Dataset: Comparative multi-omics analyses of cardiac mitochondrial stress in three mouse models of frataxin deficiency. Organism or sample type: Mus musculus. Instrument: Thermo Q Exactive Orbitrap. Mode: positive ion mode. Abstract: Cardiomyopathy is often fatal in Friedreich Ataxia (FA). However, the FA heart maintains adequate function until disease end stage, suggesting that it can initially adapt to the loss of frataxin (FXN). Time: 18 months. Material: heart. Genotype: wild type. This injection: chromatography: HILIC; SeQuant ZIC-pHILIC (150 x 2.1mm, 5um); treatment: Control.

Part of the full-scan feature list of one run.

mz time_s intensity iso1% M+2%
214.091 740 8.4e5 8 -
428.036 742 5.7e7 11 3
83.060 742 2.9e6 - -
855.065 742 2.1e6 25 7
450.018 743 8.3e5 11 -
245.042 745 8.7e5 7 -
241.049 746 1.0e6 7 -
175.144 747 2.8e6 8 -
83.060 747 2.5e6 - -
447.067 750 1.3e6 12 3
608.088 750 1.0e6 20 6
112.087 751 9.3e5 6 -
242.642 752 6.7e5 26 -
205.118 752 6.5e5 10 4
247.094 753 4.4e6 10 1
204.087 756 4.5e6 9 1
186.076 756 1.4e6 9 -
138.055 756 6.7e5 8 -
349.054 757 4.3e6 11 2
137.046 757 2.0e6 6 -
226.038 757 6.9e5 5 -
300.084 759 8.2e5 12 -
132.077 761 7.4e7 4 -
148.060 761 5.2e6 5 -
147.076 761 4.3e6 5 -
162.112 761 3.1e6 7 -
348.070 761 2.2e6 10 1
126.022 761 2.0e6 - -
130.050 761 2.0e6 6 -
160.133 761 1.7e6 10 -
324.059 761 1.6e6 10 2
204.123 761 1.0e6 8 -
416.860 761 8.5e5 6 3
133.074 761 6.8e5 - -
229.154 761 6.5e5 - -
83.060 762 2.3e6 - -
192.032 763 1.2e6 6 5
278.063 764 1.3e6 6 2
171.149 764 8.9e5 - -
243.026 768 1.6e6 6 -
283.019 768 1.3e6 8 2
109.028 768 6.6e5 4 -
203.150 769 1.7e6 10 -
291.130 769 5.9e5 10 -
132.077 774 3.4e7 4 -
126.022 774 1.1e6 - -
118.086 776 2.5e6 6 -
83.060 776 2.2e6 - -
261.037 776 1.7e6 6 2
81.045 776 8.5e5 - -
171.113 783 9.6e5 - -
171.113 791 1.1e6 - -
123.055 796 3.1e6 - -
171.113 796 1.1e6 - -
364.065 802 3.4e6 10 2
165.051 804 5.4e5 - -
243.026 806 9.3e5 6 -
225.016 806 8.6e5 7 -
278.063 807 1.8e6 7 2
261.037 807 1.5e6 8 2
127.039 807 7.6e5 6 -
584.088 807 6.9e5 16 6
190.163 808 6.8e5 - -
508.003 810 1.8e7 12 3
83.060 810 2.5e6 - -
525.029 810 8.5e5 14 4
570.998 811 1.1e6 27 15
189.160 812 7.0e6 - -
165.051 812 7.5e5 9 18
357.249 813 5.1e6 17 2
247.094 813 2.5e6 - -
529.986 817 5.5e5 11 4
744.082 818 1.3e6 26 6
179.128 818 1.1e6 - -
171.149 818 8.5e5 - -
405.009 818 7.3e5 11 -
422.035 820 1.4e6 10 3
136.062 827 7.9e6 - -
123.055 827 2.9e6 - -
171.113 830 1.0e6 - -
191.139 835 2.7e6 9 1
404.025 835 6.1e5 9 2
613.159 838 6.8e6 25 9
635.141 838 5.4e5 26 10
83.060 839 1.9e6 - -
171.113 847 1.1e6 - -
171.149 848 9.5e5 - -
161.128 849 6.4e5 - -
189.135 854 7.7e5 8 -
161.128 857 3.9e6 - -
667.083 858 1.2e6 19 7
132.077 861 1.3e7 - -
147.076 862 1.1e6 - -
161.128 864 5.0e6 8 -
136.062 866 4.5e6 - -
171.113 866 1.0e6 - -
291.082 866 6.9e5 11 -
171.113 873 1.0e6 - -
83.060 874 1.6e6 - -
368.041 877 2.3e6 8 4
444.031 878 2.0e6 11 3
130.159 878 7.9e5 - -
338.030 881 5.7e5 9 -
132.077 887 4.6e6 - -
246.181 894 1.2e7 12 1
83.060 894 1.7e6 - -
83.060 896 1.6e6 - -
341.003 897 1.1e6 7 3
322.992 899 1.1e6 7 2
362.985 899 5.3e5 8 -
215.016 900 2.3e6 7 1
104.071 902 1.5e6 4 -
171.113 902 1.2e6 - -
147.076 902 9.2e5 - -
147.113 908 2.3e6 - -
136.062 913 2.5e6 - -
132.077 917 1.4e7 4 -
162.112 917 7.8e5 8 -
147.113 922 3.4e7 7 -
130.086 922 6.9e6 6 -
358.200 922 1.3e6 14 4
83.060 924 1.5e6 - -
175.119 924 1.3e6 - -
424.101 924 1.0e6 15 4
464.081 926 1.5e6 16 3
147.077 927 8.7e5 5 -
171.149 931 8.9e5 - -
132.077 932 2.9e7 4 -
162.112 932 5.9e5 8 -
171.113 940 9.0e5 - -
132.077 941 1.3e7 4 -
158.092 945 5.3e5 7 -
130.097 948 9.7e5 6 -
175.119 950 4.0e7 7 -
127.098 950 8.7e5 - -
176.116 950 6.0e5 5 -
197.101 950 6.0e5 6 -
83.060 952 1.4e6 - -
127.098 956 9.8e5 7 -
136.062 964 2.1e6 - -
171.113 965 8.3e5 - -
136.062 973 2.0e6 - -
132.077 983 1.2e7 4 -
123.055 985 2.6e6 - -
171.113 993 9.0e5 - -
132.077 1055 8.4e5 - -
171.149 1063 8.1e5 - -
186.034 1074 5.5e5 - -
128.953 1077 7.5e5 - -
124.087 1088 1.1e6 7 -
247.093 1091 5.8e5 11 -
171.149 1098 5.4e5 - -
144.982 1111 8.9e5 4 44
163.133 1113 6.7e5 9 -
171.149 1113 5.9e5 - -
186.034 1114 1.3e6 6 -
371.315 1114 9.3e5 - -
162.034 1114 6.3e5 5 -
197.001 1122 2.1e6 5 -
155.974 1122 1.5e6 4 -
87.055 1122 6.2e5 - -
136.062 1132 8.7e6 5 -
199.001 1132 1.6e6 6 40
165.051 1132 8.3e5 - -
85.076 1132 6.7e5 - -
156.077 1134 1.2e6 7 -
102.055 1134 9.4e5 - -
130.061 1134 7.1e5 - -
157.975 1134 7.0e5 - -
141.066 1134 5.9e5 8 -
115.050 1134 5.4e5 - -
101.071 1135 1.5e6 - -
103.050 1135 9.1e5 - -
87.055 1135 8.3e5 - -
75.055 1135 7.2e5 - -
131.081 1135 6.8e5 - -
133.061 1135 6.6e5 - -
143.081 1135 5.3e5 - -
124.087 1137 1.5e7 7 -
123.079 1137 1.1e6 - -
98.071 1144 2.0e6 - -
102.066 1144 9.6e5 - -
130.050 1144 6.9e5 6 -
118.086 1144 6.4e5 - -
132.077 1144 5.9e5 - -
117.066 1145 2.4e6 - -
113.071 1145 2.2e6 5 5
114.066 1145 2.2e6 5 14
140.082 1145 1.7e6 6 -
126.066 1145 1.2e6 5 18
99.055 1145 9.4e5 4 -
129.066 1145 8.8e5 5 -
137.082 1145 8.8e5 6 13
142.061 1145 8.4e5 - -
144.077 1145 8.1e5 - -
83.060 1145 7.7e5 - -
128.082 1145 7.5e5 - -
138.066 1145 7.2e5 6 8
73.076 1145 7.1e5 - -
112.087 1145 6.9e5 - -
122.071 1145 6.3e5 - -
116.082 1145 6.2e5 - -
152.082 1145 6.2e5 10 -
141.066 1145 6.2e5 - -
153.077 1145 6.0e5 - -
155.093 1145 5.8e5 - -
141.077 1145 5.7e5 - -
170.092 1145 5.6e5 - -
125.071 1145 5.2e5 7 11
158.154 1146 1.1e6 - -
212.095 1149 1.2e6 - -
